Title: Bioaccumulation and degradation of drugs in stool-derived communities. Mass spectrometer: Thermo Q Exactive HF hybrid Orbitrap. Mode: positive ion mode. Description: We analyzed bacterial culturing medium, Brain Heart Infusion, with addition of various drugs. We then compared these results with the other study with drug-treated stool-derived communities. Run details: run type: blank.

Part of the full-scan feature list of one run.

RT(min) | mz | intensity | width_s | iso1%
1.81 | 191.962 | 3.1e5 | 31 | -
1.81 | 115.123 | 2.9e5 | 15 | -
1.81 | 214.080 | 2.6e5 | 15 | -
1.81 | 214.149 | 1.4e5 | 5 | -
1.81 | 73.077 | 1.3e5 | 10 | -
1.81 | 127.087 | 1.0e5 | 9 | -
1.81 | 82.066 | 9.9e4 | 13 | -
1.81 | 341.924 | 8.5e4 | 36 | -
1.81 | 88.128 | 7.2e4 | 14 | -
1.81 | 200.972 | 6.7e4 | 33 | -
1.81 | 160.023 | 6.6e4 | 23 | -
1.81 | 178.036 | 5.0e4 | 7 | -
1.81 | 140.082 | 4.9e4 | 11 | -
1.81 | 197.117 | 4.0e4 | 10 | -
1.82 | 214.102 | 2.4e5 | 18 | -
1.82 | 112.040 | 6.2e4 | 4 | -
1.82 | 104.135 | 5.9e4 | 4 | -
1.82 | 170.027 | 5.3e4 | 17 | -
1.83 | 124.112 | 8.2e4 | 14 | -
1.83 | 88.108 | 5.7e4 | 3 | -
1.83 | 149.117 | 5.3e4 | 13 | -
1.83 | 415.212 | 4.3e4 | 4 | -
1.83 | 190.098 | 4.2e4 | 7 | -
1.83 | 165.137 | 4.0e4 | 3 | -
1.83 | 112.095 | 3.7e4 | 5 | -
1.83 | 104.107 | 3.8e5 | 4 | -
1.83 | 214.100 | 2.2e5 | 23 | -
1.83 | 125.084 | 1.3e5 | 13 | -
1.83 | 114.161 | 8.9e4 | 3 | -
1.83 | 159.030 | 7.8e4 | 18 | -
1.83 | 153.066 | 6.8e4 | 57 | -
1.83 | 152.128 | 5.7e4 | 8 | -
1.83 | 128.951 | 4.3e4 | 5 | -
1.84 | 112.157 | 2.5e5 | 3 | -
1.84 | 139.988 | 2.1e5 | 30 | -
1.84 | 214.030 | 1.3e5 | 7 | -
1.84 | 60.067 | 9.0e4 | 5 | -
1.84 | 346.032 | 6.7e4 | 9 | -
1.84 | 204.123 | 6.6e4 | 7 | -
1.84 | 103.134 | 5.6e4 | 5 | -
1.84 | 312.217 | 5.6e4 | 5 | -
1.84 | 210.149 | 4.3e4 | 12 | -
1.84 | 128.082 | 4.2e4 | 3 | -
1.84 | 356.280 | 4.2e4 | 6 | -
1.84 | 206.067 | 2.9e4 | 4 | -
1.85 | 110.020 | 3.4e5 | 18 | -
1.85 | 98.097 | 2.4e5 | 13 | -
1.85 | 97.076 | 2.2e5 | 10 | -
1.85 | 140.996 | 8.8e4 | 30 | -
1.85 | 144.066 | 5.5e4 | 7 | -
1.85 | 332.006 | 4.8e4 | 5 | -
1.85 | 182.154 | 4.4e4 | 4 | -
1.85 | 112.051 | 9.6e4 | 29 | -
1.85 | 108.045 | 8.5e4 | 34 | -
1.85 | 182.980 | 5.6e4 | 4 | -
1.85 | 254.949 | 4.3e4 | 2 | -
1.85 | 130.123 | 4.1e4 | 5 | -
1.85 | 205.143 | 3.8e4 | 3 | -
1.85 | 238.180 | 3.6e4 | 2 | -
1.85 | 107.086 | 3.4e4 | 2 | -
1.86 | 139.016 | 6.1e4 | 10 | -
1.86 | 758.222 | 5.1e4 | 41 | -
1.86 | 194.118 | 4.2e4 | 5 | -
1.87 | 101.108 | 8.7e4 | 18 | -
1.87 | 177.149 | 5.2e4 | 12 | -
1.87 | 193.109 | 2.8e5 | 13 | -
1.87 | 90.977 | 7.2e4 | 4 | -
1.87 | 406.329 | 5.5e4 | 3 | -
1.87 | 443.404 | 4.7e4 | 7 | -
1.87 | 246.170 | 3.3e4 | 4 | -
1.87 | 134.118 | 3.3e4 | 5 | -
1.88 | 186.981 | 2.1e5 | 36 | -
1.88 | 313.929 | 6.8e4 | 25 | -
1.88 | 252.997 | 5.4e4 | 9 | -
1.88 | 189.113 | 4.4e4 | 5 | -
1.88 | 196.156 | 4.2e4 | 4 | -
1.89 | 546.488 | 9.8e4 | 3 | -
1.89 | 174.957 | 8.2e4 | 17 | -
1.89 | 364.143 | 5.1e4 | 2 | -
1.89 | 97.076 | 2.8e5 | 8 | -
1.89 | 721.507 | 1.4e5 | 23 | -
1.89 | 87.092 | 1.1e5 | 12 | -
1.89 | 198.160 | 6.9e4 | 11 | -
1.89 | 142.961 | 6.1e4 | 7 | -
1.89 | 102.133 | 6.0e4 | 6 | -
1.89 | 88.098 | 4.6e4 | 6 | -
1.89 | 212.165 | 4.4e4 | 2 | -
1.89 | 102.109 | 4.3e4 | 8 | -
1.89 | 256.155 | 4.3e4 | 5 | -
1.89 | 188.979 | 3.9e4 | 4 | -
1.90 | 110.072 | 1.4e5 | 23 | -
1.90 | 124.092 | 9.6e4 | 15 | -
1.90 | 214.106 | 8.4e4 | 3 | -
1.90 | 215.980 | 7.4e4 | 26 | -
1.90 | 124.113 | 7.0e4 | 11 | -
1.90 | 192.160 | 4.4e4 | 2 | -
1.90 | 145.170 | 4.1e4 | 4 | -
1.90 | 143.118 | 4.0e4 | 8 | -
1.90 | 163.172 | 3.9e4 | 5 | -
1.90 | 197.167 | 3.6e4 | 3 | -
